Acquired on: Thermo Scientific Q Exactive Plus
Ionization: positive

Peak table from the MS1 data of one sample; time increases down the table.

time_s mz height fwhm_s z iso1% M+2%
573 457.6076 2.8e6 5 3 66 -
573 451.9323 1.8e6 5 3 72 -
573 651.3212 1.0e6 6 1 33 -
573 677.3937 5.4e5 6 2 67 -
573 538.8238 2.9e6 4 2 56 -
573 530.3105 1.4e6 4 2 58 -
573 638.3011 9.5e5 10 1 36 -
573 466.2785 9.2e5 4 - - -
573 460.6045 7.3e5 4 3 65 -
574 532.3135 1.2e6 7 2 49 -
575 222.1853 9.2e5 4 1 16 -
576 731.4575 3.3e6 4 2 76 -
576 722.9443 1.2e6 4 2 68 -
576 502.9948 7.6e5 2 3 84 -
576 714.4311 5.6e5 4 2 67 -
577 472.2835 2.3e6 5 3 63 -
577 466.6083 1.7e6 5 3 73 -
577 477.9589 2.1e6 6 3 79 -
577 716.4341 1.4e6 7 2 68 -
578 473.6189 1.2e6 7 3 67 -
578 480.9554 9.4e5 4 - - -
578 475.2802 5.9e5 4 3 72 -
579 569.3506 4.2e6 4 2 63 -
579 560.8374 2.0e6 4 2 58 -
579 552.3238 1.1e6 4 2 64 -
580 753.4709 2.4e6 4 2 72 -
580 744.9578 7.4e5 4 2 73 -
580 517.6693 5.2e5 3 - - -
581 554.3273 1.2e6 7 2 55 -
581 695.3480 8.3e5 4 1 35 -
581 492.6344 2.7e6 6 3 70 -
581 486.9589 2.6e6 5 3 69 -
581 481.2835 1.8e6 5 3 73 -
581 738.4475 1.0e6 6 2 73 -
581 538.3371 9.2e5 3 1 28 -
581 682.3275 7.7e5 10 1 32 -
582 488.2941 1.2e6 7 3 67 -
583 495.6304 7.8e5 4 - - -
583 489.9553 5.9e5 4 3 85 -
584 343.1913 7.1e5 4 2 33 -
585 591.3634 4.1e6 4 2 64 -
585 582.8502 1.9e6 4 2 60 -
585 775.4837 1.8e6 4 2 74 -
585 574.3371 9.9e5 4 2 71 -
585 766.9705 5.7e5 4 2 67 -
585 216.1595 5.7e5 4 - - -
585 502.9693 1.3e6 6 3 70 -
585 460.2904 1.0e6 3 1 22 -
585 291.1703 5.7e5 5 1 18 -
586 501.6342 2.6e6 5 3 71 -
586 507.3098 2.5e6 6 3 79 -
586 495.9587 2.0e6 5 3 70 -
586 576.3401 1.1e6 6 2 55 -
586 760.4604 8.1e5 6 2 71 -
587 190.0862 1.5e6 5 1 10 -
587 510.3062 8.6e5 4 - - -
587 504.6308 6.0e5 3 3 81 -
587 130.0651 5.6e5 5 - - -
589 756.4003 4.4e6 5 1 40 10
589 797.4968 1.7e6 3 2 80 -
589 739.3739 6.9e5 5 1 35 -
589 726.3535 6.1e5 10 1 38 -
590 613.3765 4.1e6 4 2 63 -
590 516.3096 2.5e6 5 3 75 -
590 521.9850 2.3e6 6 3 78 -
590 510.6341 2.1e6 4 3 68 -
590 604.8632 1.6e6 4 2 65 -
590 596.3498 8.1e5 5 2 67 -
590 782.4734 6.0e5 6 2 76 -
591 517.6445 1.1e6 7 3 80 -
591 524.9811 7.1e5 4 - - -
591 519.3061 6.6e5 4 3 66 -
591 432.1862 5.7e5 4 1 20 -
592 598.3530 9.2e5 6 2 74 -
592 506.2934 5.2e5 5 3 70 -
593 365.2044 1.3e6 4 2 37 -
593 819.5098 1.1e6 4 2 78 -
593 426.1941 1.0e6 4 1 20 -
593 409.2305 5.5e5 5 2 48 -
594 536.6603 2.5e6 6 3 68 -
594 442.3160 2.4e6 3 1 26 -
594 530.9848 2.2e6 5 3 81 -
594 525.3099 1.8e6 6 3 75 -
594 371.2579 1.6e6 3 1 25 -
594 389.2684 1.3e6 3 1 26 -
594 460.2902 8.3e5 11 - - -
594 804.4863 5.4e5 6 2 65 -
594 353.2473 5.3e5 3 1 25 -
595 800.4265 4.0e6 4 1 41 12
595 635.3895 3.3e6 4 2 60 -
595 626.8763 1.3e6 4 2 61 -
595 429.6048 9.6e5 4 3 52 -
595 539.6566 8.2e5 4 - - -
595 304.1578 7.6e5 3 - - -
595 618.3633 7.2e5 4 2 50 -
595 533.9814 5.6e5 4 3 84 -
596 532.3198 1.5e6 6 3 65 -
596 841.5230 1.0e6 4 2 78 -
596 526.6443 5.2e5 6 3 75 -
597 293.1958 6.7e5 10 1 17 -
597 621.3281 6.0e5 4 1 36 -
597 770.3795 5.8e5 10 1 39 11
597 412.7524 5.2e5 4 2 37 -
597 620.3661 8.3e5 6 2 70 -
598 551.3358 2.0e6 6 3 72 -
598 545.6601 1.9e6 5 3 88 -
598 539.9855 1.6e6 6 3 71 -
598 546.3531 6.3e5 3 - - -
599 546.9951 1.2e6 7 3 83 -
599 554.3325 6.8e5 3 - - -
600 564.6758 4.5e6 4 3 83 -
600 407.2792 2.2e6 4 1 25 -
600 387.2174 1.7e6 5 2 36 -
600 863.5362 8.3e5 4 2 83 -
600 423.7588 8.0e5 4 2 52 -
600 428.0156 7.7e5 3 2 41 -
600 428.2666 7.6e5 3 - - -
600 378.7042 7.1e5 5 2 38 -
600 438.6047 6.9e5 4 3 66 -
600 476.2124 6.0e5 5 1 23 -
600 541.3193 5.3e5 5 3 75 -
601 657.4026 2.3e6 4 2 62 -
601 444.2801 2.1e6 4 3 62 -
601 648.8894 8.7e5 4 2 72 -
601 424.0097 7.2e5 4 - - -
601 440.7855 5.6e5 3 - - -
601 640.3761 5.4e5 4 2 55 -
601 431.2436 3.2e6 6 2 40 -
601 844.4528 3.0e6 4 1 42 12
601 422.7303 1.6e6 5 2 43 -
601 414.2169 1.3e6 5 2 43 -
602 566.0114 2.3e6 6 3 83 -
602 560.3359 2.1e6 4 3 79 -
602 554.6607 1.7e6 4 3 79 -
602 561.6706 1.2e6 6 3 91 -
602 642.3793 7.0e5 7 2 65 -
603 452.0427 1.2e6 3 - - -
603 569.0077 5.6e5 4 - - -
604 579.3511 4.2e6 3 3 84 -
604 434.7654 1.4e6 4 2 44 -
604 439.0221 1.3e6 4 2 42 -
604 439.2729 1.3e6 4 - - -
604 451.7919 1.2e6 4 2 60 -
604 435.0162 1.1e6 3 - - -
604 443.2788 1.1e6 4 2 47 -
604 443.5295 1.0e6 4 - - -
604 537.3893 8.9e5 3 - - -
604 447.5353 8.2e5 3 2 40 -
604 885.5493 7.2e5 3 2 76 -
604 447.7862 6.4e5 4 - - -
604 470.2282 5.9e5 4 - - -
604 550.3192 5.4e5 5 3 76 -
604 814.4058 5.2e5 9 1 42 -
605 458.9553 2.7e6 4 3 71 -
605 679.4155 1.7e6 4 2 67 -
605 453.2802 8.8e5 4 3 75 -
605 670.9023 8.3e5 4 2 58 -
605 384.2954 2.9e6 11 1 19 -
605 580.6866 2.2e6 6 3 82 -
605 575.0110 2.1e6 5 3 78 -
605 367.2690 1.8e6 11 1 19 -
605 569.3364 1.6e6 6 3 97 -
605 442.3160 9.6e5 4 - - -
605 353.2474 5.9e5 3 - - -
605 447.6048 5.4e5 7 3 62 -
607 599.7020 4.6e6 4 3 88 -
607 594.0264 3.9e6 4 3 95 -
607 446.0229 2.0e6 4 1 17 -
607 445.7719 1.9e6 4 2 44 -
607 450.2795 1.9e6 4 1 14 -
607 409.2305 1.9e6 6 2 45 -
607 450.0285 1.8e6 4 2 53 -
607 454.2851 1.5e6 4 2 53 -
607 458.5418 1.1e6 5 2 60 -
607 400.7173 9.4e5 6 2 40 -
607 583.6830 5.7e5 4 - - -
607 570.6701 5.4e5 5 3 112 -
607 392.2039 5.3e5 6 2 44 -
608 444.7433 3.7e6 4 2 40 -
608 817.5815 2.8e6 3 1 56 17
608 462.7984 2.8e6 5 2 42 -
608 463.0491 2.3e6 5 - - -
608 436.2301 2.0e6 4 2 48 -
608 888.4789 2.0e6 3 1 40 15
608 426.3211 1.8e6 4 1 25 -
608 431.2766 1.6e6 4 1 25 -
608 454.5360 1.5e6 4 1 35 -
608 576.3455 1.4e6 7 3 72 -
608 799.5709 1.1e6 3 1 56 -
608 458.7928 9.4e5 4 - - -
608 664.3926 8.9e5 6 2 63 -
608 839.5635 8.6e5 4 1 53 -
608 463.5505 6.2e5 5 - - -
608 907.5625 5.7e5 4 2 98 -
609 601.0372 4.6e6 6 3 91 -
609 337.2524 8.5e5 4 1 22 -
609 520.2382 6.4e5 4 - - -
609 398.2746 5.8e5 12 1 29 -
609 473.6306 3.6e6 4 3 64 -
609 595.3620 1.7e6 6 3 87 -
